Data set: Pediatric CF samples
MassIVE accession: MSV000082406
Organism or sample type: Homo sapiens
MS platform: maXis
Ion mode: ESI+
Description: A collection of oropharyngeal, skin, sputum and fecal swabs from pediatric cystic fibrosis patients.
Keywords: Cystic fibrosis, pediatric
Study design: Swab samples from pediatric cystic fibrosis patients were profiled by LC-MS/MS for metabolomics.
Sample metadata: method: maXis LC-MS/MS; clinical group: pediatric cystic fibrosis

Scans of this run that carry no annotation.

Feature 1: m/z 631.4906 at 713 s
319.1858; 999
631.4918; 410
629.4885; 277
320.1836; 154
347.2203; 152
307.1782; 145
309.2810; 142
628.4924; 142
325.2677; 113
226.9414; 99
345.1932; 93
307.2594; 82
79.0518; 79
283.2597; 74

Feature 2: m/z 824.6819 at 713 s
255.2301; 999
256.2337; 154
337.1085; 122
511.4040; 108
512.4146; 90
193.1221; 77
183.2038; 68
101.0545; 65
708.3431; 64
821.6632; 62
331.2043; 60
133.0826; 60
109.0582; 59
409.2567; 54

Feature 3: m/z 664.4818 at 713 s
175.1300; 999
505.3325; 975
117.0870; 923
447.2894; 839
233.1721; 778
291.2138; 694
563.3756; 657
186.1215; 569
389.2486; 546
409.2632; 479
115.0725; 465
621.4197; 462
564.3743; 338
244.1643; 336

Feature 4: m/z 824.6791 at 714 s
255.2287; 999
824.6866; 400
337.1026; 165
822.6616; 151
133.0838; 148
338.1086; 127
822.7278; 117
315.2851; 108
822.5571; 96
820.7146; 95
147.1215; 93
317.1699; 91
511.4091; 87
226.9425; 84

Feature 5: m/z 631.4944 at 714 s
319.1853; 999
227.1973; 200
317.1688; 172
629.5079; 158
348.2199; 130
291.1517; 96
320.1785; 93
151.1082; 88
621.4132; 88
629.4625; 85
303.1592; 80
307.1831; 79
165.0840; 76
318.1688; 76

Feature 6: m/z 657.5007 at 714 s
657.5034; 999
655.5257; 995
389.2525; 467
117.0869; 284
215.1440; 282
311.2959; 255
175.1300; 242
505.3317; 228
569.4507; 223
186.1219; 182
233.1769; 179
447.2890; 176
438.2832; 157
511.4102; 146

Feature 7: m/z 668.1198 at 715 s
668.1223; 999
389.2470; 624
447.2936; 582
563.3745; 512
380.2448; 396
621.4177; 380
409.2634; 375
505.3312; 369
365.1339; 368
665.5619; 339
186.1226; 320
438.7862; 316
175.1292; 314
496.3259; 301

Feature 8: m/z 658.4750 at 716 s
311.2913; 999
655.5162; 828
656.5295; 687
175.1270; 639
117.0864; 612
656.4888; 530
291.2133; 479
389.2493; 474
447.2913; 446
371.2577; 414
561.3533; 381
234.1777; 347
215.1393; 338
312.3020; 329

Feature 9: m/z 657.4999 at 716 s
657.5021; 999
655.5255; 365
311.2923; 333
175.1285; 273
373.2344; 234
655.4773; 215
117.0871; 211
447.2943; 202
157.1179; 173
453.8460; 151
569.4478; 124
339.1026; 121
285.1776; 119
243.1758; 112

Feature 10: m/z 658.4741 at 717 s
233.1728; 999
117.0863; 878
175.1278; 650
447.2877; 597
563.3869; 534
311.2897; 527
407.2997; 492
186.1152; 491
655.4835; 431
373.2365; 407
371.2451; 389
389.2471; 378
511.4105; 375
656.5084; 358

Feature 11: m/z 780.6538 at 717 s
255.2278; 999
780.6462; 137
469.2838; 87
177.1105; 71
497.3077; 71
256.2413; 70
778.6174; 68
290.1343; 67
284.2592; 66
499.2602; 65
162.1301; 62
155.0983; 62
322.7256; 61
594.4517; 61

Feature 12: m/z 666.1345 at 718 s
447.2904; 999
389.2489; 679
233.1725; 675
621.4213; 638
175.1293; 620
117.0870; 592
505.3337; 581
186.1219; 559
563.3781; 515
273.1859; 430
157.1195; 374
291.2179; 351
467.3062; 324
438.2865; 271

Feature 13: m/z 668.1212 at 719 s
668.1205; 999
447.2915; 660
389.2444; 591
621.4199; 582
505.3325; 581
117.0876; 543
563.3753; 523
186.1211; 508
438.2894; 489
233.1715; 423
409.2639; 390
244.1653; 378
175.1298; 325
313.1956; 301

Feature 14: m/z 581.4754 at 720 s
581.4728; 999
262.2563; 192
337.0980; 150
177.1657; 117
81.0678; 105
197.1869; 91
239.1527; 90
132.0882; 85
419.3312; 84
375.1844; 80
251.1749; 78
323.1956; 76
105.0682; 73
109.0254; 73

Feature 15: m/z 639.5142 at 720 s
639.5196; 999
325.1976; 861
337.1034; 481
636.5145; 182
96.0849; 168
338.1049; 167
317.1690; 165
167.1010; 143
186.1290; 123
259.1634; 117
359.2159; 112
327.1951; 111
111.0770; 110
313.2148; 110

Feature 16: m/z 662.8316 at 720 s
175.1298; 999
233.1719; 929
117.0866; 903
621.4166; 903
447.2935; 743
563.3766; 604
505.3330; 570
186.1214; 531
389.2493; 527
157.1188; 470
291.2126; 336
115.0716; 308
215.1435; 300
467.3087; 275

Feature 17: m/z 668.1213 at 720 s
668.1210; 999
389.2490; 687
186.1202; 519
447.2903; 512
563.3750; 502
621.4182; 499
175.1285; 420
467.3070; 395
438.2847; 382
505.3328; 382
233.1718; 377
409.2650; 367
380.2437; 281
313.1981; 267

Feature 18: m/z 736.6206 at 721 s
255.2282; 999
736.6132; 218
453.2889; 199
733.5394; 166
226.9547; 151
256.2339; 147
159.1113; 145
454.2916; 113
733.5936; 113
283.2593; 107
469.2989; 91
397.3846; 88
121.1046; 86
359.1695; 84

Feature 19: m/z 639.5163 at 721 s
639.5170; 999
337.1045; 658
325.2014; 480
227.2020; 179
327.2119; 161
365.1253; 141
637.5384; 139
283.2596; 111
317.1648; 106
637.4680; 104
326.2024; 100
145.0936; 95
133.0621; 94
329.2174; 91

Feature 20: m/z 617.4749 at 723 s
333.2024; 999
617.4729; 322
275.1628; 290
319.1861; 276
305.1748; 238
334.2100; 209
312.2942; 140
311.2920; 133
395.3557; 122
331.2276; 112
303.1819; 105
261.1414; 104
615.5873; 96
615.5172; 92

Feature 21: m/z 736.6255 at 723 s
255.2275; 999
453.3018; 322
256.2346; 202
454.2957; 154
455.3097; 136
734.5933; 121
257.2321; 103
451.2847; 95
733.6067; 95
479.3505; 84
207.1343; 82
157.0986; 79
125.0908; 78
115.0351; 70

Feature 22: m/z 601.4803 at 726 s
261.1432; 999
601.4799; 569
365.1281; 450
158.9606; 217
317.2033; 124
303.1870; 113
283.2685; 106
304.1948; 105
337.1004; 104
599.4587; 102
150.0983; 87
155.1060; 87
135.0026; 85
226.9531; 81

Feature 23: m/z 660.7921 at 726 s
233.1735; 999
117.0868; 894
175.1292; 871
447.2894; 716
563.3734; 702
621.4167; 637
505.3349; 635
291.2139; 629
157.1199; 556
115.0704; 421
244.1618; 340
331.2097; 326
389.2524; 287
215.1454; 266

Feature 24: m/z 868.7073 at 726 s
255.2321; 999
868.7017; 430
256.2335; 276
337.0997; 241
552.4341; 187
865.6400; 171
551.4545; 163
271.2578; 138
866.6609; 115
626.4476; 102
221.1360; 98
357.7271; 97
137.0901; 95
840.5602; 94

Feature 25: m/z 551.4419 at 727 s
295.1990; 999
296.2096; 334
163.1095; 132
297.2074; 116
173.1325; 115
215.1786; 109
316.1912; 107
304.9810; 96
547.8171; 95
139.0687; 93
505.3027; 88
371.3670; 86
549.3461; 81
243.2082; 77

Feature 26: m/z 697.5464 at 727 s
697.5555; 999
695.5255; 281
411.2509; 206
439.3167; 158
312.2946; 144
223.1407; 132
413.2975; 131
333.1965; 112
390.2384; 110
168.0780; 99
338.1060; 94
337.1479; 90
205.1170; 89
187.1484; 87

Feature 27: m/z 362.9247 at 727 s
163.0733; 999
105.0291; 975
243.0945; 296
164.0756; 264
106.0319; 230
90.9724; 186
361.2085; 129
158.9572; 91
320.1625; 69
360.3363; 59
229.1312; 55

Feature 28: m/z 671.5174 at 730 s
668.1230; 999
667.7861; 716
668.4556; 556
668.7926; 338
671.5234; 325
603.5140; 302
387.2495; 259
668.5475; 169
604.5103; 154
602.5078; 153
388.2580; 144
281.1347; 131
366.1457; 120
283.2638; 108

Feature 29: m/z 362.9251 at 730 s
163.0723; 999
105.0311; 730
164.0740; 248
243.0958; 139
106.0386; 125
244.1021; 105
107.0334; 104
254.2596; 104
226.9467; 64

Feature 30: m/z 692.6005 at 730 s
255.2293; 999
667.7816; 290
256.2286; 208
667.4531; 160
668.1199; 147
173.0978; 128
309.2782; 121
690.5625; 104
689.5211; 101
410.2661; 86
381.2060; 78
689.4665; 68
162.1016; 67
347.2365; 66

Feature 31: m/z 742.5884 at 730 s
742.5842; 999
226.9495; 452
189.1621; 264
739.5749; 255
411.3606; 252
602.5052; 231
137.0912; 218
191.1117; 204
457.2914; 178
149.1267; 175
303.2046; 175
373.8944; 168
589.7022; 164
80.9452; 161

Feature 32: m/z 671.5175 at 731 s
668.1199; 999
667.7874; 711
387.2489; 615
671.5157; 579
668.4511; 568
602.5108; 313
667.4451; 229
366.1396; 169
345.2015; 166
283.2699; 145
669.4952; 130
668.7720; 119
226.9485; 118
327.1692; 90

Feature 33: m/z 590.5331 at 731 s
283.2597; 999
284.2650; 146
588.5572; 132
228.1986; 108
331.2233; 104
292.1935; 97
181.0786; 84
229.2018; 80
276.1667; 76
587.5491; 73
193.1527; 72
215.1795; 66
146.1082; 65
226.9449; 65

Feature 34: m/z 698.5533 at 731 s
696.5268; 999
695.5134; 819
279.2796; 548
415.2743; 531
111.0744; 441
628.5247; 418
387.2522; 414
337.0996; 384
226.9503; 378
158.9629; 374
281.1244; 361
143.1044; 354
404.2552; 351
85.0600; 348

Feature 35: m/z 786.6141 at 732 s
786.6074; 999
445.2267; 865
783.5988; 384
784.5933; 326
446.2354; 307
307.2581; 305
337.1069; 278
231.2189; 271
226.9569; 244
297.0940; 233
667.3278; 233
109.0986; 231
416.8962; 216
185.1182; 210

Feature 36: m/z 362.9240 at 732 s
163.0714; 999
105.0289; 987
164.0754; 192
243.0946; 134
158.9587; 99
243.1372; 66
92.0524; 60
226.9544; 60
90.9727; 54
165.0767; 54
78.0361; 45
156.9487; 43
105.1329; 40

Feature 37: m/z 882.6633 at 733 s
882.6579; 999
880.6544; 296
365.1299; 165
879.6782; 149
817.6909; 121
222.1398; 111
743.5911; 107
313.1983; 103
294.2115; 100
177.1141; 97
880.2473; 94
675.1853; 92
309.6900; 90
134.0990; 89

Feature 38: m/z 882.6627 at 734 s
882.6620; 999
880.6384; 279
879.7330; 239
879.6697; 181
209.1455; 165
880.7551; 146
226.9472; 114
812.6218; 113
211.1655; 107
409.2582; 104
365.1285; 101
230.1013; 90
115.0344; 87
121.1050; 87

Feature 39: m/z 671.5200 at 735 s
387.2498; 999
671.5209; 723
668.1222; 554
668.4600; 351
667.7767; 328
388.2548; 327
668.7957; 258
117.0884; 161
367.3494; 95
385.2340; 94
262.2475; 93
411.2937; 91
217.1152; 90
667.4534; 82

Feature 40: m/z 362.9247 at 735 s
163.0701; 999
105.0291; 931
243.0966; 194
90.9706; 123
164.0722; 107
226.9482; 83
158.9628; 81
227.1230; 78
105.0588; 74
109.0934; 65
360.3619; 64
361.1754; 57
361.2393; 56
161.0120; 56

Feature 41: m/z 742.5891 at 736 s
742.5876; 999
739.5669; 274
307.2594; 216
109.0979; 139
226.9451; 139
244.1619; 126
126.0943; 119
463.3219; 118
417.2234; 116
179.1791; 115
401.2314; 114
95.0809; 108
740.5538; 108
133.0916; 106

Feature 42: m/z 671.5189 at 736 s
387.2482; 999
671.5201; 972
388.2520; 324
668.4554; 301
667.7689; 297
668.1211; 260
667.4459; 141
505.3246; 129
385.2330; 110
365.1329; 105
99.0775; 86
329.2416; 85
345.2311; 72
668.7864; 71

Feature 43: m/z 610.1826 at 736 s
355.0692; 999
167.0540; 469
285.0068; 416
300.0659; 294
311.1951; 291
356.0694; 243
299.0608; 240
337.0989; 228
415.0303; 191
239.0927; 180
357.0691; 170
400.9922; 147
301.0561; 144
551.4330; 136

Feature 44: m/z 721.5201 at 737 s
721.5226; 999
609.3932; 405
226.9504; 139
719.6013; 131
719.5584; 123
151.1109; 108
465.3429; 107
611.4081; 106
337.1006; 105
123.0782; 93
227.1296; 93
551.3646; 91
281.2354; 90
430.2618; 90

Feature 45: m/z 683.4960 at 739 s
365.1335; 999
366.1366; 975
175.1289; 614
338.1065; 595
157.1197; 578
117.0852; 452
233.1724; 451
389.2511; 408
337.1004; 387
563.3713; 294
367.1397; 282
447.2938; 277
621.4155; 243
505.3282; 229

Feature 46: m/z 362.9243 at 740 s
105.0296; 999
163.0712; 997
164.0753; 374
90.9722; 300
106.0322; 289
158.9594; 230
243.0976; 215
143.0800; 102
136.0428; 65

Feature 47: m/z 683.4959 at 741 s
365.1341; 999
366.1380; 968
175.1294; 815
157.1190; 641
233.1723; 631
337.1018; 529
447.2897; 482
621.4222; 477
338.1071; 459
505.3290; 445
563.3760; 406
438.2834; 399
389.2459; 394
367.1387; 388

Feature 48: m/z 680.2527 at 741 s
365.1340; 999
337.1029; 425
366.1382; 242
338.1056; 56
175.1280; 53
367.1493; 36
233.1688; 31
505.3309; 29
563.3770; 27
117.0842; 26
291.2179; 24
621.4196; 24
389.2487; 22
447.2990; 18

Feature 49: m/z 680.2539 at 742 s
365.1351; 999
337.1033; 387
366.1356; 226
338.1070; 84
115.0727; 49
563.3741; 42
621.4141; 40
367.1409; 31
175.1288; 29
447.2946; 29
505.3334; 27
233.1707; 27
389.2490; 25
226.9434; 23

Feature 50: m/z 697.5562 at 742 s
697.5580; 999
383.2154; 73
255.2339; 69
413.2762; 39
253.0691; 36
307.2592; 35
388.2508; 33
403.2484; 32
267.1504; 32
695.5158; 31
298.0253; 29
441.2836; 29
356.2936; 28
256.2352; 28

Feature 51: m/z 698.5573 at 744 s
698.5621; 999
695.5389; 190
181.0485; 112
696.5502; 109
253.0719; 107
695.5859; 95
289.0998; 94
387.2448; 94
696.5200; 85
307.2625; 78
383.2239; 74
441.2975; 72
696.4614; 65
385.2283; 64

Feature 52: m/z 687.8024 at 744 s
447.2926; 999
175.1289; 827
409.2664; 660
563.3712; 660
687.8106; 660
679.4655; 613
621.4138; 593
505.3332; 589
438.2885; 563
186.1212; 557
273.1826; 500
380.2406; 478
389.2497; 471
197.1124; 461

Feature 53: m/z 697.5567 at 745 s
697.5591; 999
255.2281; 117
695.5319; 106
560.5112; 84
413.2646; 77
256.2323; 54
694.6320; 54
694.5894; 54
441.3229; 50
233.1757; 47
337.1104; 46
411.2498; 43
107.0779; 41
283.2621; 38

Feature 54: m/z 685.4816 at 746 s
233.1736; 999
505.3320; 936
117.0871; 933
447.2955; 920
389.2483; 881
563.3775; 846
679.4576; 832
175.1295; 802
186.1210; 686
621.4186; 663
157.1194; 554
273.1844; 492
291.2115; 455
409.2629; 452

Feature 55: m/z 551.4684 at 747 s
551.4626; 999
193.1203; 184
147.1115; 174
133.0998; 160
175.1091; 117
105.0684; 114
215.1066; 113
157.1045; 110
85.0024; 75
137.0834; 71
99.0503; 68
339.1481; 62
194.1273; 60
261.2487; 55

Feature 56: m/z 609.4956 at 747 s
609.5034; 999
299.1637; 170
158.9624; 113
311.1970; 108
123.0786; 104
90.9723; 102
607.5168; 93
325.2087; 89
337.1056; 81
327.2261; 72
123.1149; 71
325.2764; 68
284.2647; 67
474.2774; 66

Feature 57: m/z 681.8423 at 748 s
365.1334; 999
337.1027; 361
366.1371; 295
175.1297; 221
233.1722; 203
117.0867; 176
389.2523; 143
447.2928; 129
338.1057; 113
563.3701; 106
157.1184; 103
679.4604; 101
505.3339; 97
186.1207; 96

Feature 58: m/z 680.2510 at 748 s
365.1339; 999
337.1026; 410
366.1390; 244
338.1051; 79
505.3302; 78
117.0873; 65
447.2916; 56
563.3764; 53
115.0689; 53
621.4149; 53
175.1292; 35
389.2520; 33
367.1430; 29
506.3376; 26

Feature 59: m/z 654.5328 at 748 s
337.1030; 999
338.1057; 266
654.5289; 210
339.1094; 52
317.1720; 41
371.2564; 38
283.2607; 36
195.0996; 33
369.2359; 25
226.9512; 25
213.1111; 24
329.2482; 23
651.5119; 22
315.1840; 20

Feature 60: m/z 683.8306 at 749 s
175.1295; 999
233.1717; 987
117.0873; 815
447.2912; 711
505.3323; 709
679.4587; 677
621.4171; 552
186.1202; 541
563.3740; 525
389.2505; 500
365.1351; 456
366.1371; 437
409.2621; 424
438.2853; 408

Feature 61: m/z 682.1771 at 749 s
365.1330; 999
337.1019; 553
366.1378; 282
233.1708; 188
447.2927; 183
175.1295; 170
505.3343; 155
117.0860; 139
338.1061; 129
389.2494; 129
563.3749; 125
679.4620; 122
621.4180; 115
291.2129; 97

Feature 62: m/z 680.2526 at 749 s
365.1342; 999
337.1010; 485
366.1379; 194
505.3291; 93
175.1289; 88
117.0862; 87
621.4136; 83
563.3754; 78
338.1046; 73
447.2928; 71
233.1729; 60
157.1180; 54
389.2528; 31
367.1408; 31

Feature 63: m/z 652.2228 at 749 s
337.1028; 999
338.1071; 195
255.2305; 54
256.2328; 31
339.1082; 28
367.2193; 19
283.2572; 13
233.0754; 11

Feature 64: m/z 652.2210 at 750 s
337.1025; 999
338.1055; 186
255.2292; 82
367.2194; 17
339.1080; 16
256.2346; 15
283.2618; 12
369.2292; 12
257.2339; 11
650.4868; 11

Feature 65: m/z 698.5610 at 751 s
698.5623; 999
307.2591; 353
695.5338; 197
283.2594; 182
696.5172; 166
696.5657; 136
207.1326; 134
372.1444; 121
355.2826; 110
175.1257; 109
209.0857; 108
387.2538; 103
627.4977; 102
255.2290; 91

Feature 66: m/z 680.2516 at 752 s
365.1328; 999
337.1030; 489
366.1377; 196
551.3270; 155
607.3888; 150
175.1292; 149
495.2643; 116
505.3369; 104
447.2925; 95
117.0870; 90
621.4138; 86
233.1716; 80
389.2471; 77
338.1071; 75

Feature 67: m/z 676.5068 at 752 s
365.1337; 999
337.1018; 680
366.1377; 178
663.4515; 144
607.3857; 85
157.1210; 49
505.3335; 42
447.2812; 41
338.1047; 40
563.3731; 40
117.0893; 39
175.1296; 37
226.9472; 36
621.4083; 35

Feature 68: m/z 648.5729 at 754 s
337.1025; 999
255.2293; 392
338.1077; 103
256.2314; 79
283.2622; 42
307.1871; 28
367.2151; 20
321.1834; 16
319.1865; 15
149.1221; 12
151.1071; 12
257.2449; 12
309.2728; 11
648.5676; 11

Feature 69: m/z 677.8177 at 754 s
365.1324; 999
663.4496; 642
337.1022; 398
607.3894; 370
366.1352; 227
664.4521; 177
608.3892; 111
338.1071; 105
551.3276; 101
233.1715; 71
447.2959; 43
495.2594; 32
175.1313; 32
389.2470; 31

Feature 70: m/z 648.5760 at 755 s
337.1026; 999
255.2285; 490
338.1072; 176
256.2311; 76
319.1881; 30
283.2615; 22
312.2993; 19
239.1436; 19
645.5445; 18
95.0786; 17
337.1538; 16
337.2008; 16
337.0513; 15
257.2292; 14

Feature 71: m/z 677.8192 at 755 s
663.4518; 999
607.3916; 474
365.1348; 457
664.4564; 292
337.1013; 257
551.3242; 149
608.3909; 111
366.1361; 105
338.1066; 62
175.1289; 35
552.3342; 33
495.2560; 32
233.1722; 28
447.2917; 28

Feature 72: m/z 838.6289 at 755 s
838.6349; 999
117.0883; 230
467.3122; 200
226.9450; 177
836.6473; 155
835.6370; 154
175.1287; 142
233.1741; 139
706.6285; 124
496.3372; 122
176.1239; 115
739.5278; 112
641.9387; 106
679.4568; 103

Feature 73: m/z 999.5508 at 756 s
337.1032; 999
338.1065; 200
685.4310; 117
686.4376; 43
339.1087; 16

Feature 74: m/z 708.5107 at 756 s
365.1346; 999
607.3913; 623
663.4512; 569
551.3283; 537
495.2629; 320
664.4595; 234
366.1371; 213
608.3996; 190
552.3307; 147
687.1373; 136
705.5686; 88
553.3322; 86
496.2713; 85
686.8000; 80

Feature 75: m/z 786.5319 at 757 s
124.0832; 999
307.2683; 113
445.2294; 103
125.0875; 99
783.5994; 80
123.0891; 58
262.2520; 53
784.5779; 42
226.9475; 40
531.3959; 29
381.1110; 27
406.1932; 27
664.4528; 25
446.2427; 25

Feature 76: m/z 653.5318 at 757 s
337.1035; 999
653.5297; 290
338.1064; 203
339.1085; 38
651.5247; 28
277.1766; 28
317.1741; 23
365.1309; 18
256.2304; 17
651.4659; 14
337.0472; 14
650.5419; 13
651.6843; 13
207.1319; 11

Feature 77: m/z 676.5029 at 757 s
663.4517; 999
607.3908; 508
365.1342; 440
337.1020; 236
551.3272; 186
366.1400; 71
175.1303; 55
664.4583; 51
117.0847; 34
338.1075; 31
390.2487; 27
281.2460; 24
495.2708; 24
608.3933; 24

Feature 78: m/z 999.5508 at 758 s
337.1025; 999
338.1047; 176
685.4318; 109
686.4391; 51
339.1079; 25

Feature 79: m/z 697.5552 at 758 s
697.5558; 999
695.5417; 161
307.2602; 110
385.2361; 103
283.2574; 77
389.2220; 70
160.9698; 61
391.2645; 60
608.3996; 59
397.2725; 54
125.1008; 54
118.0902; 53
311.2955; 53
607.3980; 51

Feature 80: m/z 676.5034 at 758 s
663.4528; 999
365.1347; 773
607.3873; 487
337.1040; 251
551.3246; 166
366.1359; 72
664.4498; 58
495.2629; 52
117.0874; 52
608.3919; 39
157.1170; 36
563.3721; 33
447.2913; 30
505.3276; 29

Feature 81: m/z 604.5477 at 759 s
255.2289; 999
365.1357; 417
337.0995; 160
283.2679; 101
226.9662; 92
135.1112; 92
602.4714; 76
365.0090; 66
147.0074; 60
202.1237; 60
319.2213; 56
261.1077; 54
309.2727; 54
199.1480; 53

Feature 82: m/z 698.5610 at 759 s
698.5619; 999
307.2651; 325
696.5590; 296
385.2298; 267
695.5703; 257
226.9530; 239
283.2591; 214
190.0173; 163
389.2287; 155
282.2795; 142
308.2635; 142
387.2462; 136
681.6354; 131
503.3145; 129

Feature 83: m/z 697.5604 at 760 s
697.5569; 999
307.2627; 288
411.2833; 227
255.2310; 165
695.5391; 163
226.9445; 158
383.2085; 141
337.1133; 123
413.2991; 115
627.4310; 112
355.2805; 110
158.9625; 109
283.2508; 108
401.2301; 108

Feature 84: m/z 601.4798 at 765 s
255.2296; 999
365.1391; 266
317.2123; 200
601.4769; 135
256.2405; 134
261.1398; 98
205.0440; 96
283.2590; 94
193.1159; 76
219.0564; 67
319.2198; 61
291.1887; 60
337.0986; 58
151.0685; 54

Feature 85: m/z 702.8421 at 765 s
365.1346; 999
307.2622; 468
447.2928; 252
700.5933; 248
699.5490; 240
186.1210; 214
445.2715; 201
226.9462; 193
387.2452; 186
389.2371; 138
677.4391; 138
272.1735; 134
166.1245; 124
329.1954; 119

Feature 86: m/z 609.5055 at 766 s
609.5072; 999
110.1021; 43
256.2302; 41
255.2310; 34
299.1590; 33
607.3995; 32
607.4819; 29
109.0578; 24
419.2871; 23
337.1042; 22
176.1364; 22
107.0796; 22
135.1118; 22
149.1198; 22

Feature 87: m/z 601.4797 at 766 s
255.2298; 999
317.2059; 556
365.1305; 227
601.4788; 173
291.1960; 148
256.2506; 140
366.1340; 104
261.1440; 98
195.1275; 86
337.1123; 86
285.1840; 79
205.0411; 77
89.0610; 74
283.2609; 74

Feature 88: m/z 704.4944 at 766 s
365.1331; 999
366.1336; 121
226.9501; 97
307.2631; 93
117.0856; 75
337.1011; 68
467.2973; 65
115.0697; 62
679.4622; 60
191.1285; 56
702.5339; 53
215.1629; 53
175.1302; 50
387.2251; 46

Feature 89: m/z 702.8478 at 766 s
365.1350; 999
307.2611; 358
233.1699; 229
226.9474; 226
619.4078; 175
700.6089; 168
308.2619; 165
175.1284; 160
157.1191; 158
408.2547; 155
700.5469; 149
291.2150; 145
211.1215; 128
99.0753; 121

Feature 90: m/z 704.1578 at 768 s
365.1356; 999
366.1385; 132
701.5296; 124
226.9500; 82
505.3274; 76
175.1336; 73
619.4102; 72
283.2796; 70
307.2684; 70
308.2718; 65
117.0884; 63
115.0714; 61
447.2828; 61
622.4243; 61

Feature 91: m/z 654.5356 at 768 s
337.1025; 999
338.1054; 423
654.5381; 173
339.1089; 70
317.1685; 65
183.1017; 56
307.2610; 47
337.1586; 41
340.1117; 35
295.1904; 34
195.0949; 30
256.2397; 27
371.2560; 27
651.5206; 26
